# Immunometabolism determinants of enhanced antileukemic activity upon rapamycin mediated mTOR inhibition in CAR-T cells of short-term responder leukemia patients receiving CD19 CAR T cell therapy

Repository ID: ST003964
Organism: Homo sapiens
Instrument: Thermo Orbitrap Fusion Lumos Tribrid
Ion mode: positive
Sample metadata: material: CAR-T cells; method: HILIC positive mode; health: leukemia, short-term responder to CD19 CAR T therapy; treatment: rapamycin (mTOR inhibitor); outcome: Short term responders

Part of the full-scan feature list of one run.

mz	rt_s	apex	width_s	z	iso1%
206.1400	920	2.7e5	5	-	-
190.1087	920	2.6e5	5	-	-
124.0507	920	2.5e5	3	-	-
182.0924	920	2.4e5	5	-	-
204.1242	920	2.2e5	4	-	-
195.1238	920	2.2e5	6	-	-
161.0822	920	2.2e5	7	-	-
184.1081	920	2.1e5	5	-	-
208.1192	920	2.0e5	6	-	-
141.1023	920	2.0e5	5	-	-
165.0771	920	2.0e5	6	-	-
220.1558	920	1.9e5	4	-	-
146.0924	920	1.8e5	13	-	-
212.1506	920	1.7e5	4	-	-
160.1080	920	1.6e5	5	-	-
157.0972	920	1.6e5	4	-	-
127.0979	920	1.5e5	5	-	-
115.0754	920	1.5e5	12	-	-
210.1713	920	1.5e5	5	-	-
123.0666	920	1.4e5	5	-	-
71.0604	920	1.4e5	5	-	-
235.1676	920	1.4e5	5	-	-
220.1193	920	1.4e5	6	-	-
166.1338	920	1.3e5	3	-	-
134.0712	920	1.3e5	5	-	-
203.0326	920	1.3e5	7	-	-
143.1179	920	1.2e5	4	-	-
211.1190	920	1.2e5	5	-	-
80.1310	920	4.7e5	6	-	-
85.0648	920	1.8e5	14	-	-
119.0815	921	1.2e6	2	-	-
124.0933	921	3.6e5	5	-	-
176.0931	921	1.5e5	4	-	-
125.0958	921	1.3e5	15	-	-
98.9753	921	1.1e6	4	-	-
348.0704	921	1.5e5	10	-	-
169.0858	921	1.2e5	13	-	-
